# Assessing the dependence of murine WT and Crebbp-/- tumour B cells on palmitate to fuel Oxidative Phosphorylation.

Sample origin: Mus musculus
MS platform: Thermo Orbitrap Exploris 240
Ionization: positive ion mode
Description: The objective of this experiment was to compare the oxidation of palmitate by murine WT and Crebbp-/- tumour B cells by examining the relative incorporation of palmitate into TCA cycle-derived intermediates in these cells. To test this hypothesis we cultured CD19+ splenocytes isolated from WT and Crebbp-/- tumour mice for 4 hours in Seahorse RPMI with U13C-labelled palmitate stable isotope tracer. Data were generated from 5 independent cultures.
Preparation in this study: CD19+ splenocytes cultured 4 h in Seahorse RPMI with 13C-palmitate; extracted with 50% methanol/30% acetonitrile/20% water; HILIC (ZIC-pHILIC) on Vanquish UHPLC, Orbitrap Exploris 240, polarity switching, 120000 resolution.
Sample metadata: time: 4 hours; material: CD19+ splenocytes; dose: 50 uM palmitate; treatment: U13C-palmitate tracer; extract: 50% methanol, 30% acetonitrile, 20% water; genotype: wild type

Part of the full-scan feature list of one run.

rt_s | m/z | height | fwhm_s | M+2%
1143 | 250.042 | 4.9e4 | 54 | -
1145 | 304.248 | 8.5e4 | 18 | -
1145 | 275.091 | 5.9e4 | 126 | -
1145 | 128.071 | 5.2e4 | 43 | -
1145 | 100.078 | 5.1e4 | 14 | -
1146 | 356.006 | 1.0e5 | 149 | -
1146 | 192.159 | 6.8e4 | 134 | -
1146 | 656.253 | 5.9e4 | 11 | -
1147 | 199.169 | 1.5e5 | 18 | -
1147 | 482.363 | 6.3e4 | 17 | -
1147 | 395.999 | 4.9e4 | 14 | -
1148 | 212.088 | 3.0e5 | 34 | -
1148 | 384.221 | 2.8e5 | 20 | -
1149 | 193.095 | 1.6e5 | 47 | -
1149 | 339.621 | 9.9e4 | 16 | -
1149 | 195.088 | 9.9e4 | 22 | -
1149 | 251.000 | 5.0e4 | 18 | -
1150 | 446.169 | 1.3e5 | 13 | -
1150 | 502.728 | 8.1e4 | 12 | -
1151 | 212.106 | 8.4e4 | 29 | -
1151 | 283.165 | 7.2e4 | 19 | -
1151 | 447.161 | 7.0e4 | 14 | -
1151 | 308.197 | 6.3e4 | 21 | -
1151 | 168.946 | 5.6e4 | 22 | -
1151 | 252.049 | 5.3e4 | 15 | -
1152 | 290.035 | 1.7e5 | 137 | -
1152 | 452.881 | 4.4e4 | 24 | -
1153 | 194.118 | 9.0e5 | 25 | -
1153 | 128.954 | 2.2e5 | 28 | -
1153 | 236.073 | 2.2e5 | 23 | -
1153 | 256.059 | 1.5e5 | 25 | -
1153 | 128.082 | 1.1e5 | 23 | -
1153 | 223.144 | 6.3e4 | 21 | -
1153 | 600.468 | 5.4e4 | 18 | -
1153 | 658.510 | 5.0e4 | 20 | -
1153 | 327.207 | 4.8e4 | 21 | -
1153 | 385.224 | 4.6e4 | 10 | -
1153 | 486.281 | 4.4e4 | 14 | -
1154 | 394.353 | 2.4e5 | 19 | -
1154 | 241.216 | 1.8e5 | 21 | -
